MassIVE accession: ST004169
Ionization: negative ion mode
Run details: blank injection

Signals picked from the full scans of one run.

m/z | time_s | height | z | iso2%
90.008 | 155 | 1.4e5 | - | -
216.015 | 155 | 1.3e5 | - | -
251.050 | 155 | 1.3e5 | - | -
232.025 | 155 | 1.2e5 | - | -
95.979 | 155 | 1.2e5 | - | -
242.031 | 155 | 1.1e5 | - | -
258.005 | 157 | 1.0e5 | - | -
116.024 | 157 | 9.2e4 | - | -
174.016 | 157 | 8.0e4 | - | -
316.042 | 157 | 7.7e4 | - | -
338.053 | 159 | 1.3e5 | - | -
180.522 | 159 | 9.0e4 | - | -
197.029 | 159 | 8.3e4 | - | -
256.036 | 161 | 1.4e5 | - | -
102.063 | 161 | 1.3e5 | - | -
90.026 | 161 | 1.1e5 | - | -
297.152 | 161 | 9.0e4 | - | -
161.017 | 161 | 7.7e4 | - | -
407.263 | 161 | 7.5e4 | - | -
390.047 | 163 | 1.6e5 | - | -
377.140 | 163 | 1.4e5 | - | -
153.029 | 163 | 1.1e5 | - | -
210.025 | 163 | 9.8e4 | - | -
82.028 | 165 | 1.6e5 | - | -
123.055 | 165 | 1.4e5 | - | -
122.006 | 165 | 1.3e5 | - | -
135.018 | 165 | 1.2e5 | - | -
316.021 | 165 | 1.2e5 | - | -
331.031 | 165 | 1.0e5 | - | -
294.015 | 165 | 9.2e4 | - | -
105.018 | 165 | 8.7e4 | - | -
184.936 | 165 | 7.9e4 | - | -
134.034 | 168 | 1.3e5 | - | -
92.024 | 168 | 1.3e5 | - | -
311.042 | 168 | 1.2e5 | - | -
284.031 | 168 | 9.2e4 | - | -
150.042 | 168 | 8.7e4 | - | -
290.042 | 170 | 1.0e5 | - | -
186.996 | 170 | 1.0e5 | - | -
295.021 | 170 | 1.0e5 | - | -
268.010 | 170 | 9.8e4 | - | -
184.960 | 170 | 7.5e4 | - | -
127.038 | 171 | 1.5e5 | - | -
260.042 | 171 | 1.0e5 | - | -
210.041 | 173 | 8.9e4 | - | -
157.964 | 175 | 1.6e5 | - | -
368.054 | 175 | 1.5e5 | - | -
143.008 | 175 | 1.3e5 | - | -
182.010 | 175 | 1.3e5 | - | -
248.031 | 175 | 1.0e5 | - | -
291.026 | 175 | 9.3e4 | - | -
317.052 | 175 | 7.4e4 | - | -
162.029 | 177 | 1.4e5 | - | -
169.998 | 177 | 1.4e5 | - | -
220.036 | 177 | 1.3e5 | - | -
173.117 | 177 | 1.2e5 | - | -
112.050 | 177 | 9.1e4 | - | -
173.044 | 177 | 9.1e4 | - | -
269.248 | 179 | 9.8e4 | - | -
192.003 | 179 | 9.6e4 | - | -
211.025 | 179 | 9.3e4 | - | -
149.944 | 179 | 8.0e4 | - | -
216.015 | 181 | 1.4e5 | - | -
173.080 | 181 | 1.3e5 | - | -
142.014 | 183 | 1.4e5 | - | -
123.001 | 183 | 1.3e5 | - | -
342.036 | 183 | 1.2e5 | - | -
216.003 | 183 | 1.2e5 | - | -
121.039 | 183 | 1.0e5 | - | -
149.982 | 183 | 8.5e4 | - | -
153.019 | 185 | 1.6e5 | - | -
296.258 | 185 | 1.2e5 | - | -
118.008 | 185 | 1.2e5 | - | -
210.050 | 185 | 1.1e5 | - | -
406.042 | 185 | 1.1e5 | - | -
192.030 | 185 | 9.5e4 | - | -
243.024 | 187 | 1.6e5 | - | -
174.980 | 189 | 1.2e5 | - | -
131.033 | 189 | 1.2e5 | - | -
275.031 | 189 | 1.1e5 | - | -
164.003 | 191 | 1.3e5 | - | -
149.976 | 191 | 1.0e5 | - | -
152.011 | 191 | 7.2e4 | - | -
180.522 | 193 | 1.4e5 | - | -
193.025 | 193 | 1.1e5 | - | -
177.012 | 193 | 1.1e5 | - | -
225.043 | 193 | 1.0e5 | - | -
124.982 | 193 | 8.0e4 | - | -
183.513 | 195 | 1.3e5 | - | -
163.060 | 195 | 1.0e5 | - | -
160.507 | 195 | 7.9e4 | - | -
368.035 | 197 | 1.6e5 | - | -
151.050 | 197 | 1.5e5 | - | -
181.024 | 197 | 1.5e5 | - | -
232.025 | 197 | 1.4e5 | - | -
229.047 | 197 | 1.2e5 | - | -
242.175 | 197 | 1.0e5 | - | -
111.936 | 199 | 1.4e5 | - | -
277.183 | 199 | 1.3e5 | - | -
297.027 | 199 | 1.3e5 | - | -
